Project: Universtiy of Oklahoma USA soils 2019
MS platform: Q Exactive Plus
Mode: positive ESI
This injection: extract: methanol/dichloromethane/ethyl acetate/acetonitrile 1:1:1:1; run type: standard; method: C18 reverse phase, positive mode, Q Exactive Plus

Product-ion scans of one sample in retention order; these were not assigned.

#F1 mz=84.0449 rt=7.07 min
ms2 = {56.050: 20, 84.045: 100}

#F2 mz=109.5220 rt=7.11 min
ms2 = {69.045: 4, 72.938: 6, 77.999: 12, 86.007: 4, 87.004: 100, 96.010: 13}

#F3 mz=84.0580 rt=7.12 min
ms2 = {56.050: 47, 84.056: 100}

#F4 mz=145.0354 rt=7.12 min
ms2 = {60.987: 3, 62.930: 47, 84.960: 3, 97.008: 12, 103.956: 10, 104.009: 3, 121.966: 100, 122.019: 97, 140.030: 7, 145.035: 27}

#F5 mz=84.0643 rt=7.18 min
ms2 = {56.050: 100, 61.053: 6, 71.890: 8}

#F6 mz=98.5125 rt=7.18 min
ms2 = {56.965: 100, 57.045: 10}

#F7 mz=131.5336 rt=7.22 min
ms2 = {69.071: 3, 86.097: 100, 99.004: 21, 122.019: 44}

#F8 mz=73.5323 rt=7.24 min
ms2 = {53.843: 16, 56.050: 100, 57.034: 28, 65.176: 16, 71.469: 42}

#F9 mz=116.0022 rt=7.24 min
ms2 = {60.045: 8, 70.066: 100, 88.076: 7, 98.097: 4}

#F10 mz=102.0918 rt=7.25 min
ms2 = {56.965: 100, 70.013: 12, 79.018: 46, 88.024: 24}

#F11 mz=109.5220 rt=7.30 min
ms2 = {69.045: 4, 72.938: 4, 77.999: 12, 86.007: 4, 87.004: 100, 90.948: 3, 96.010: 13, 98.014: 5}

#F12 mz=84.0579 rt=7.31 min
ms2 = {56.050: 52, 64.028: 4, 84.056: 100}

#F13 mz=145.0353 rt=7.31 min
ms2 = {62.930: 44, 84.960: 3, 97.008: 10, 103.956: 15, 121.966: 100, 122.019: 54, 145.035: 17}

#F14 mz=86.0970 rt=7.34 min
ms2 = {58.066: 8, 69.034: 8, 69.070: 24, 72.087: 4, 86.097: 100}

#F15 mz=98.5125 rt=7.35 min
ms2 = {56.965: 100, 57.045: 12}

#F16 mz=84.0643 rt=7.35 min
ms2 = {56.050: 100, 60.978: 7, 67.055: 7}

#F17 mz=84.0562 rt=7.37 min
ms2 = {56.050: 65, 84.056: 100}

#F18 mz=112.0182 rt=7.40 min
ms2 = {56.050: 4, 56.965: 9, 61.040: 6, 70.066: 4, 70.942: 3, 74.975: 4, 77.013: 22, 86.019: 6, 89.002: 100, 95.024: 5, 98.008: 54, 100.011: 6, 112.018: 20}

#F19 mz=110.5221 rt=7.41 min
ms2 = {56.966: 7, 60.045: 4, 69.045: 10, 70.066: 4, 72.938: 7, 77.999: 12, 83.061: 3, 87.004: 100, 88.005: 32, 88.024: 5, 90.948: 5, 96.010: 12, 97.010: 19, 99.014: 7}

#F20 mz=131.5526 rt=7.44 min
ms2 = {86.097: 100, 99.004: 12, 122.019: 28}

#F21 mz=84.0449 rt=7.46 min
ms2 = {56.050: 21, 84.045: 100}

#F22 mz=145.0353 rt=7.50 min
ms2 = {62.930: 46, 97.008: 3, 103.956: 10, 121.966: 100, 122.019: 35, 145.035: 11}

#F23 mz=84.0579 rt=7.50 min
ms2 = {56.050: 58, 84.056: 100}

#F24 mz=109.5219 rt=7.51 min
ms2 = {69.045: 6, 72.938: 5, 77.999: 12, 87.004: 100, 96.010: 9, 98.014: 5}

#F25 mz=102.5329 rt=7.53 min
ms2 = {56.965: 100, 70.013: 7, 79.018: 36, 88.024: 10}

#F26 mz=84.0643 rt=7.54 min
ms2 = {56.050: 100, 71.889: 9, 74.917: 7}

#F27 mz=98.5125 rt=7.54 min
ms2 = {56.050: 5, 56.965: 100, 57.045: 16, 70.066: 8}

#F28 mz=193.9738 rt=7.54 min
ms2 = {58.066: 24, 107.049: 19, 135.044: 100}

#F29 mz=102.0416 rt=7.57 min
ms2 = {56.965: 100, 70.013: 11, 79.018: 45, 88.024: 22}

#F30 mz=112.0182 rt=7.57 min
ms2 = {56.966: 8, 61.040: 4, 66.032: 5, 68.008: 7, 77.013: 30, 84.081: 6, 89.002: 100, 91.080: 5, 98.008: 78, 100.029: 6, 103.955: 4, 112.018: 21}
